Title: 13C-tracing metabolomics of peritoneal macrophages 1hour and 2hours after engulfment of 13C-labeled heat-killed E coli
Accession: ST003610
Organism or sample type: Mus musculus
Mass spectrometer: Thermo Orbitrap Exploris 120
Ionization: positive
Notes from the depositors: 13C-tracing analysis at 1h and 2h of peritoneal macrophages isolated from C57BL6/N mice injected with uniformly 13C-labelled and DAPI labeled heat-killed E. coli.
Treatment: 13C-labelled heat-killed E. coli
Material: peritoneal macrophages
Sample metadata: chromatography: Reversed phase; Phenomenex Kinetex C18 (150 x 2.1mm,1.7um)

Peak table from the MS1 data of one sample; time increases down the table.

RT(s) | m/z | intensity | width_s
131 | 580.442 | 6.1e4 | 2
131 | 536.416 | 6.0e4 | 2
131 | 166.134 | 5.3e4 | 3
131 | 378.212 | 4.6e4 | 1
131 | 183.124 | 4.4e4 | 2
131 | 127.087 | 3.8e4 | 2
131 | 152.082 | 3.7e4 | 5
131 | 508.385 | 7.0e5 | 2
131 | 513.340 | 2.8e5 | 2
131 | 401.341 | 2.2e5 | 3
131 | 337.235 | 6.9e4 | 3
131 | 657.325 | 6.3e4 | 4
131 | 639.946 | 6.2e4 | 2
131 | 216.923 | 4.1e4 | 3
132 | 464.358 | 5.3e5 | 2
132 | 469.314 | 2.3e5 | 2
132 | 381.330 | 2.0e5 | 32
132 | 637.469 | 1.3e5 | 4
132 | 767.577 | 1.2e5 | 26
132 | 376.306 | 1.2e5 | 2
132 | 337.105 | 1.1e5 | 2
132 | 381.261 | 8.2e4 | 2
132 | 492.390 | 7.0e4 | 2
132 | 368.301 | 5.4e4 | 1
132 | 412.327 | 4.8e4 | 1
132 | 722.597 | 4.4e4 | 15
132 | 404.337 | 4.1e4 | 1
132 | 744.591 | 5.3e5 | 36
132 | 420.332 | 2.8e5 | 2
132 | 307.188 | 2.4e5 | 2
132 | 281.295 | 1.7e5 | 5
132 | 425.288 | 1.3e5 | 2
132 | 793.593 | 1.0e5 | 18
132 | 302.233 | 9.6e4 | 2
132 | 227.201 | 5.6e4 | 2
132 | 200.201 | 5.5e4 | 7
132 | 81.619 | 5.3e4 | 24
132 | 178.991 | 3.9e4 | 6
132 | 544.340 | 1.1e5 | 4
132 | 836.617 | 1.0e5 | 53
132 | 327.271 | 6.6e4 | 15
132 | 84.510 | 4.7e4 | 23
132 | 440.410 | 4.2e4 | 2
132 | 448.363 | 4.0e4 | 1
133 | 766.573 | 2.6e5 | 34
133 | 726.561 | 2.4e5 | 35
133 | 762.600 | 2.0e5 | 24
133 | 299.258 | 1.4e5 | 2
133 | 170.096 | 1.2e5 | 106
133 | 568.340 | 8.8e4 | 3
133 | 390.727 | 7.8e4 | 11
133 | 231.232 | 7.7e4 | 2
133 | 213.221 | 4.2e4 | 1
133 | 680.481 | 3.6e5 | 16
133 | 770.606 | 3.3e5 | 26
133 | 615.455 | 1.3e5 | 4
133 | 281.248 | 1.2e5 | 3
133 | 813.621 | 1.1e5 | 21
133 | 149.060 | 1.0e5 | 2
133 | 719.579 | 7.9e4 | 18
133 | 90.067 | 6.4e4 | 20
133 | 87.401 | 6.0e4 | 23
133 | 719.543 | 5.4e4 | 15
133 | 706.587 | 5.3e4 | 7
133 | 841.578 | 4.5e4 | 18
133 | 120.026 | 4.2e4 | 3
133 | 401.266 | 4.1e4 | 3
133 | 745.594 | 2.5e5 | 30
133 | 193.122 | 2.2e5 | 2
133 | 80.615 | 1.4e5 | 16
133 | 199.169 | 6.5e4 | 5
133 | 764.521 | 5.9e4 | 16
133 | 745.560 | 5.7e4 | 25
133 | 494.324 | 5.4e4 | 3
133 | 136.022 | 4.5e4 | 1
133 | 793.559 | 4.0e4 | 3
133 | 746.510 | 9.3e5 | 22
133 | 663.454 | 3.2e5 | 15
133 | 201.185 | 1.4e5 | 2
133 | 772.623 | 1.3e5 | 18
133 | 182.009 | 8.6e4 | 1
133 | 703.544 | 4.3e4 | 5
134 | 685.436 | 3.2e5 | 18
134 | 530.288 | 1.6e5 | 2
134 | 615.957 | 8.9e4 | 5
134 | 617.933 | 7.7e4 | 5
134 | 520.340 | 4.7e4 | 2
134 | 79.029 | 4.7e4 | 6
134 | 397.325 | 4.2e4 | 5
134 | 706.594 | 4.2e4 | 2
134 | 768.590 | 9.3e5 | 40
134 | 811.605 | 7.2e5 | 24
134 | 794.606 | 6.1e5 | 41
134 | 735.573 | 5.3e5 | 26
134 | 832.584 | 4.7e5 | 35
134 | 796.622 | 3.7e5 | 29
134 | 720.591 | 3.3e5 | 24
134 | 80.504 | 3.2e5 | 18
134 | 730.539 | 2.4e5 | 15
134 | 709.515 | 2.0e5 | 18
